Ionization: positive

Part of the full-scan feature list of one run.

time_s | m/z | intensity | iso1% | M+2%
172 | 233.145 | 1.1e2 | - | -
174 | 235.138 | 3.6e2 | - | -
182 | 298.087 | 3.3e2 | 14 | -
188 | 229.150 | 9.7e1 | - | -
192 | 188.060 | 9.2e2 | - | -
192 | 205.090 | 6.3e2 | - | -
192 | 189.068 | 2.6e2 | - | -
193 | 249.070 | 9.6e1 | - | -
194 | 307.157 | 2.1e2 | 24 | -
201 | 231.165 | 2.6e2 | - | -
201 | 261.140 | 1.2e2 | - | -
202 | 177.048 | 7.9e2 | - | -
202 | 826.028 | 1.8e2 | 75 | 23
202 | 178.059 | 1.3e2 | - | -
202 | 386.070 | 9.4e1 | - | -
202 | 409.056 | 9.3e1 | - | -
202 | 195.062 | 8.6e1 | - | -
206 | 449.139 | 1.3e2 | 30 | -
211 | 611.122 | 1.4e2 | - | -
213 | 457.082 | 8.4e1 | - | -
213 | 386.060 | 8.4e1 | - | -
213 | 177.052 | 4.5e2 | - | -
214 | 639.144 | 9.2e1 | - | -
216 | 582.115 | 2.1e3 | 30 | -
216 | 1161.191 | 2.0e2 | - | -
216 | 563.102 | 1.3e2 | - | -
216 | 580.101 | 1.3e2 | - | -
216 | 584.132 | 1.2e2 | - | -
216 | 1162.211 | 9.4e1 | 60 | -
217 | 613.101 | 8.5e1 | - | -
219 | 325.091 | 1.1e2 | - | -
221 | 611.118 | 4.9e2 | 29 | -
222 | 655.140 | 3.2e2 | - | -
223 | 582.116 | 3.8e2 | - | -
226 | 452.142 | 9.9e1 | - | -
227 | 595.126 | 2.6e2 | - | -
227 | 265.147 | 8.7e1 | - | -
228 | 581.082 | 7.1e3 | - | -
228 | 582.115 | 4.3e3 | 36 | 8
228 | 1161.193 | 3.1e2 | 57 | 28
228 | 1741.274 | 2.6e2 | - | -
228 | 580.102 | 2.6e2 | - | -
228 | 1743.275 | 1.4e2 | - | -
228 | 582.650 | 1.3e2 | - | -
228 | 1214.097 | 1.2e2 | 111 | -
228 | 563.100 | 2.6e2 | 29 | -
228 | 579.096 | 1.9e2 | - | -
228 | 613.100 | 1.8e2 | - | -
228 | 584.315 | 9.2e1 | - | -
229 | 608.065 | 9.8e1 | 45 | -
230 | 603.091 | 9.1e1 | - | -
232 | 245.179 | 1.9e2 | - | -
232 | 1145.202 | 1.7e2 | - | -
233 | 1129.213 | 1.3e2 | - | -
233 | 566.120 | 3.0e3 | 32 | 7
233 | 547.110 | 2.6e2 | 35 | -
234 | 458.197 | 1.8e2 | - | -
235 | 612.123 | 2.4e3 | 31 | 8
235 | 209.149 | 2.8e2 | 20 | -
235 | 643.109 | 1.2e2 | - | -
236 | 449.085 | 1.8e2 | 27 | -
236 | 610.114 | 1.4e2 | - | -
236 | 665.028 | 1.2e2 | - | -
236 | 664.023 | 1.1e2 | - | -
238 | 757.157 | 1.8e2 | - | -
238 | 727.151 | 1.2e2 | - | -
239 | 565.114 | 2.3e3 | 33 | 10
239 | 291.164 | 9.6e1 | - | -
240 | 595.125 | 4.7e2 | 32 | 12
244 | 565.077 | 7.0e3 | - | -
244 | 566.114 | 5.4e3 | 38 | 8
244 | 547.107 | 6.2e2 | 28 | -
244 | 1693.293 | 5.2e2 | 96 | 49
244 | 1129.204 | 4.4e2 | 61 | -
244 | 566.818 | 2.1e2 | - | -
244 | 567.313 | 2.1e2 | - | -
244 | 566.630 | 1.8e2 | - | -
244 | 245.181 | 1.4e2 | - | -
244 | 1976.357 | 1.2e2 | - | -
244 | 568.460 | 1.2e2 | - | -
244 | 565.806 | 1.8e2 | - | -
244 | 1182.111 | 1.8e2 | 101 | 46
244 | 1746.217 | 9.0e1 | 124 | 67
244 | 569.134 | 8.9e1 | - | -
245 | 339.055 | 1.8e2 | - | -
245 | 587.094 | 9.4e1 | - | -
247 | 1577.268 | 8.5e1 | - | -
247 | 450.081 | 1.8e3 | 26 | 8
247 | 431.076 | 2.0e2 | - | -
248 | 448.075 | 2.5e2 | - | -
248 | 492.085 | 1.8e2 | - | -
250 | 565.089 | 6.6e3 | - | -
250 | 547.108 | 4.1e2 | - | -
250 | 318.166 | 2.4e2 | - | -
250 | 1693.297 | 1.6e2 | 73 | 40
250 | 1183.129 | 1.3e2 | - | -
250 | 1130.212 | 1.2e2 | - | -
250 | 1182.113 | 1.1e2 | - | -
251 | 625.136 | 1.9e2 | - | -
253 | 595.123 | 1.7e3 | - | -
